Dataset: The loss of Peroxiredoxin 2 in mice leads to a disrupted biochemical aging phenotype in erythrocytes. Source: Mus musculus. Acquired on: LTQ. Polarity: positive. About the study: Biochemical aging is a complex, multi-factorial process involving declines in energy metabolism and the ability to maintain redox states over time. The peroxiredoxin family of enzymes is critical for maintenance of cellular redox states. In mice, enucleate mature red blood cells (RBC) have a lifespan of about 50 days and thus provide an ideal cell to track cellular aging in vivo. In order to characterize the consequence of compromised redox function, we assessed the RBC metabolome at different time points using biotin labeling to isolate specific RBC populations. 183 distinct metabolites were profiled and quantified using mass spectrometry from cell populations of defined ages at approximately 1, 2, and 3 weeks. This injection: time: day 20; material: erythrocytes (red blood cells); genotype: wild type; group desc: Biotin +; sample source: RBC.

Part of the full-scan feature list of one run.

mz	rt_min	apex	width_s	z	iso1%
164.4	5.95	3.0e4	4	-	-
956.0	5.95	2.2e4	4	-	-
283.2	5.95	1.9e4	2	-	-
546.1	5.95	1.5e4	3	-	-
237.2	5.95	1.1e4	2	-	-
158.2	5.95	1.0e4	3	-	-
591.5	5.95	1.0e4	3	-	-
925.8	5.96	2.5e4	5	-	-
254.2	5.96	1.6e4	2	-	-
236.1	5.96	1.1e4	3	-	-
386.4	5.96	1.1e4	3	-	-
472.1	5.96	9.8e3	3	-	-
428.2	5.97	3.5e4	2	-	-
477.8	5.97	2.0e4	3	-	-
288.1	5.97	1.6e4	2	-	-
723.6	5.97	1.4e4	3	-	-
384.2	5.97	5.2e4	3	-	-
817.5	5.97	3.7e4	5	-	-
336.8	5.97	3.3e4	5	-	-
664.4	5.97	2.4e4	3	-	-
224.2	5.97	2.2e4	2	-	-
435.8	5.97	1.6e4	2	-	-
644.3	5.97	1.5e4	1	-	-
132.3	5.97	1.2e4	2	-	-
298.3	5.97	1.1e4	2	-	-
388.4	5.97	1.1e4	2	-	-
439.2	5.97	1.1e4	5	-	-
338.4	5.98	7.5e4	2	-	-
878.5	5.98	2.2e4	5	-	-
192.2	5.98	1.6e4	2	-	-
779.3	5.98	1.5e4	3	-	-
226.2	5.98	1.2e4	2	-	-
497.0	5.99	7.3e4	2	-	-
731.8	5.99	7.3e4	1	1	49
603.7	5.99	6.0e4	3	-	-
797.5	5.99	5.9e4	2	-	-
284.0	5.99	1.6e4	2	-	-
800.8	5.99	8.4e4	3	-	-
716.4	5.99	8.1e4	3	-	-
830.2	5.99	7.2e4	1	-	-
525.1	5.99	4.6e4	2	-	-
841.3	5.99	4.3e4	4	-	-
856.2	5.99	2.7e4	3	-	-
886.4	5.99	2.0e4	4	-	-
673.3	5.99	1.8e4	3	-	-
305.3	5.99	1.7e4	4	-	-
727.9	5.99	1.7e4	3	-	-
859.5	5.99	1.7e4	3	-	-
734.8	5.99	1.7e4	4	-	-
258.2	5.99	1.5e4	11	-	-
798.9	6.00	6.5e4	1	-	-
744.2	6.00	4.8e4	3	-	-
887.9	6.00	3.4e4	3	-	-
849.5	6.00	3.2e4	3	-	-
846.5	6.00	2.1e4	3	-	-
568.3	6.00	1.9e4	4	-	-
638.2	6.00	1.7e4	5	-	-
621.7	6.01	8.2e4	3	-	-
623.4	6.01	6.7e4	4	-	-
795.1	6.01	6.4e4	5	-	-
523.8	6.01	6.0e4	4	-	-
625.6	6.01	5.7e4	3	-	-
845.9	6.01	1.9e4	4	-	-
896.9	6.01	1.8e4	6	-	-
542.4	6.01	1.6e4	3	-	-
532.5	6.01	1.4e4	3	-	-
624.4	6.01	7.1e4	2	-	-
742.6	6.01	6.3e4	3	-	-
705.6	6.01	6.3e4	3	1	38
877.5	6.01	3.7e4	3	-	-
527.2	6.01	3.4e4	3	-	-
838.6	6.01	3.4e4	4	-	-
868.7	6.01	3.2e4	4	-	-
452.4	6.01	3.2e4	2	-	-
821.0	6.01	1.6e4	4	-	-
893.1	6.01	1.1e4	5	-	-
428.7	6.01	9.9e3	3	-	-
440.1	6.02	5.7e4	5	-	-
528.4	6.02	5.5e4	2	-	-
842.4	6.02	4.7e4	3	-	-
821.6	6.02	4.3e4	4	-	-
873.4	6.02	3.7e4	4	1	55
486.3	6.02	3.1e4	1	-	-
891.3	6.02	2.7e4	8	-	-
751.8	6.02	2.2e4	3	-	-
504.3	6.02	1.8e4	2	-	-
833.2	6.02	1.8e4	8	-	-
456.0	6.03	5.0e4	3	-	-
496.6	6.03	4.2e4	5	-	-
632.8	6.03	3.4e4	3	-	-
530.1	6.03	3.3e4	3	1	38
999.5	6.03	2.5e4	3	-	-
400.4	6.03	1.9e4	10	-	-
265.0	6.04	2.7e4	4	-	-
734.4	6.04	1.9e4	3	-	-
878.8	6.04	1.6e4	4	-	-
512.2	6.04	8.4e4	2	-	-
793.4	6.04	3.7e4	3	-	-
529.4	6.04	1.9e4	2	-	-
317.3	6.04	1.5e4	2	-	-
129.1	6.05	4.9e4	7	-	-
364.4	6.05	3.8e4	3	-	-
717.4	6.05	2.1e4	11	-	-
311.3	6.05	1.4e4	2	-	-
862.5	6.05	1.3e4	2	-	-
754.1	6.06	1.9e4	1	-	-
984.2	6.06	1.7e4	4	-	-
116.2	6.06	1.4e4	3	-	-
357.3	6.06	1.2e4	7	-	-
483.4	6.06	1.1e4	2	-	-
720.5	6.06	5.5e4	4	1	60
133.1	6.06	4.2e4	3	-	-
701.0	6.06	3.5e4	3	-	-
322.8	6.06	2.3e4	4	-	-
496.2	6.06	2.1e4	4	-	-
533.3	6.06	1.5e4	5	-	-
783.1	6.06	1.4e4	3	-	-
430.6	6.06	1.2e4	2	-	-
842.2	6.07	7.4e4	3	1	55
433.4	6.07	7.3e4	2	-	-
840.1	6.07	7.1e4	2	-	-
432.4	6.07	5.9e4	2	-	-
130.2	6.07	5.1e4	9	-	-
375.4	6.07	5.1e4	2	-	-
447.4	6.07	5.0e4	2	-	-
104.2	6.07	4.9e4	2	-	-
822.9	6.07	4.8e4	1	1	80
449.4	6.07	4.7e4	2	-	-
844.3	6.07	3.7e4	7	-	-
830.9	6.07	3.6e4	3	-	-
429.3	6.07	3.3e4	2	-	-
393.3	6.07	3.3e4	3	-	-
349.1	6.07	3.0e4	2	-	-
870.6	6.07	3.0e4	5	-	-
415.3	6.07	2.6e4	2	-	-
463.4	6.07	2.5e4	3	-	-
382.3	6.07	2.5e4	3	-	-
546.2	6.07	2.3e4	4	-	-
983.6	6.07	2.3e4	4	-	-
858.6	6.07	2.0e4	3	-	-
475.3	6.07	1.9e4	7	-	-
345.3	6.07	1.8e4	6	-	-
457.2	6.07	1.6e4	3	-	-
339.1	6.07	1.6e4	6	-	-
287.3	6.07	1.6e4	6	-	-
519.4	6.07	1.4e4	2	-	-
366.5	6.07	1.4e4	6	-	-
472.2	6.07	1.2e4	4	-	-
480.4	6.07	1.2e4	5	-	-
892.3	6.07	1.2e4	4	-	-
856.7	6.07	1.0e4	3	-	-
998.7	6.07	9.9e3	2	-	-
422.1	6.08	1.5e4	2	-	-
264.1	6.08	1.2e4	3	-	-
663.4	6.08	3.1e4	3	-	-
794.2	6.08	2.5e4	2	-	-
522.8	6.08	2.2e4	2	-	-
493.6	6.08	1.6e4	3	-	-
346.2	6.08	1.5e4	5	-	-
534.3	6.08	1.4e4	6	-	-
776.0	6.08	1.3e4	3	-	-
864.7	6.08	1.0e4	3	-	-
323.4	6.09	6.1e4	19	-	-
306.5	6.09	4.4e4	3	-	-
853.9	6.09	2.5e4	4	-	-
871.5	6.09	2.1e4	4	-	-
612.8	6.09	2.0e4	2	-	-
470.2	6.09	1.8e4	3	-	-
888.6	6.09	1.7e4	4	-	-
134.2	6.09	1.5e4	4	-	-
105.1	6.09	1.5e4	7	-	-
479.4	6.09	1.2e4	2	-	-
882.1	6.09	1.0e4	4	-	-
329.9	6.10	7.9e4	5	-	-
194.3	6.10	6.0e4	4	-	-
304.2	6.10	4.0e4	4	-	-
218.2	6.10	4.0e4	3	-	-
421.3	6.10	2.9e4	3	-	-
259.2	6.10	2.8e4	4	-	-
646.3	6.10	2.5e4	4	-	-
233.1	6.10	2.4e4	3	-	-
380.3	6.10	1.9e4	7	-	-
260.1	6.10	1.2e4	5	-	-
830.2	6.10	7.0e4	4	-	-
833.6	6.10	5.7e4	2	-	-
468.0	6.10	4.9e4	3	1	31
503.3	6.10	4.8e4	5	-	-
898.6	6.10	3.1e4	9	-	-
722.5	6.10	2.5e4	4	-	-
510.5	6.10	2.3e4	3	-	-
414.2	6.10	2.2e4	4	-	-
286.2	6.10	1.9e4	5	-	-
499.3	6.10	1.9e4	5	-	-
903.9	6.10	1.6e4	3	-	-
314.1	6.10	1.5e4	6	-	-
522.3	6.10	1.3e4	4	-	-
425.6	6.11	7.7e4	5	-	-
326.7	6.11	7.0e4	6	-	-
332.6	6.11	4.1e4	6	-	-
647.2	6.11	3.2e4	3	-	-
